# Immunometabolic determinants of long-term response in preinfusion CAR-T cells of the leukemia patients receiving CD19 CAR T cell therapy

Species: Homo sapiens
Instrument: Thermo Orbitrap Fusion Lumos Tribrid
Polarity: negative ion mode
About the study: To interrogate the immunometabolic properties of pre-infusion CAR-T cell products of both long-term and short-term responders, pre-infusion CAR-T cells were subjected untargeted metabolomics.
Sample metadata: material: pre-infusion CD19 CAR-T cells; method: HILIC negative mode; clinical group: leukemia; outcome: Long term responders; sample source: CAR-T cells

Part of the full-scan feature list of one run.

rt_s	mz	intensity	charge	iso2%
309	202.0643	2.6e5	-	-
309	155.8657	2.3e5	-	-
309	275.0358	2.0e5	-	-
309	202.0931	1.8e5	-	-
309	198.9547	1.5e5	-	-
309	277.0828	1.4e5	1	-
309	209.9487	1.2e5	-	-
309	174.9642	1.2e5	-	-
309	202.0995	1.1e5	-	-
309	276.9777	9.7e4	-	-
309	202.0549	9.6e4	-	-
309	161.8423	9.1e4	-	-
309	213.0170	8.7e4	-	-
309	189.8616	8.1e4	-	-
309	292.0608	7.9e4	-	-
309	201.6849	7.9e4	-	-
309	252.9415	7.8e4	-	-
309	191.8581	7.8e4	-	-
309	277.0328	7.4e4	-	-
309	159.8452	7.3e4	-	-
309	184.9380	6.5e4	-	-
309	193.8155	6.2e4	-	-
309	281.0696	5.8e4	-	-
309	176.9613	5.1e4	-	-
309	342.0779	4.6e4	-	-
309	165.8372	4.3e4	-	-
309	154.8687	4.0e4	-	-
309	300.0674	4.0e4	-	-
309	222.9908	3.8e4	-	-
309	321.0646	3.8e4	-	-
309	276.0658	3.7e4	-	-
309	266.9240	3.6e4	-	-
309	249.0879	3.6e4	-	-
309	442.1417	3.5e4	-	-
309	184.9274	3.4e4	-	-
309	278.9748	3.3e4	-	-
309	265.0375	3.3e4	-	-
309	328.0624	3.3e4	-	-
309	176.8365	3.3e4	-	-
309	156.8658	2.9e4	-	-
309	144.8697	2.3e5	-	-
309	146.8668	2.3e5	-	-
309	239.9054	2.2e5	1	65
309	157.0367	1.9e5	-	-
309	166.8356	1.8e5	-	-
309	371.1045	1.7e5	1	27
309	202.0611	1.6e5	-	-
309	201.8030	1.4e5	-	-
309	191.0198	1.1e5	-	-
309	174.8395	9.0e4	-	-
309	168.9141	8.0e4	-	-
309	170.0238	7.5e4	-	-
309	182.9300	6.9e4	-	-
309	163.8398	6.8e4	-	-
309	96.9221	6.7e4	-	-
309	150.0422	6.6e4	-	-
309	151.0262	6.6e4	-	-
309	168.8323	6.5e4	-	-
309	398.1042	6.3e4	-	-
309	195.0450	6.3e4	-	-
309	215.8607	5.5e4	-	-
309	110.8991	5.5e4	-	-
309	137.8919	5.2e4	-	-
309	170.9112	5.0e4	-	-
309	152.0024	4.9e4	-	-
309	469.1414	4.9e4	-	-
309	193.8543	3.9e4	-	-
309	335.0804	3.9e4	-	-
309	217.8580	3.9e4	-	-
309	231.0874	3.5e4	-	-
309	125.8999	3.3e4	-	-
309	220.9709	3.3e4	-	-
310	91.0302	1.2e5	-	-
310	148.8638	8.4e4	-	-
310	108.9020	7.4e4	-	-
310	132.8679	6.2e4	-	-
310	219.8551	5.6e4	-	-
310	221.8522	4.7e4	-	-
310	242.8799	3.5e4	-	-
310	116.0040	5.1e4	-	-
310	364.8890	4.9e4	-	-
310	118.0011	3.3e4	-	-
312	315.8335	5.7e4	-	-
312	125.9001	3.0e4	-	-
315	202.0612	5.4e4	-	-
315	312.9086	4.6e4	-	-
315	332.9162	3.6e4	-	-
317	202.0886	1.1e5	-	-
317	276.9316	5.9e4	-	-
318	330.9192	7.6e4	-	-
318	258.9210	5.6e4	-	-
320	202.0896	1.5e5	-	-
322	116.0100	1.1e5	-	-
323	158.8468	5.2e4	-	-
324	166.1325	2.1e5	1	-
324	202.0894	1.5e5	-	-
324	180.8597	3.5e4	-	-
325	164.8363	2.5e5	-	-
325	91.0302	9.1e4	-	-
325	202.0581	4.0e4	-	-
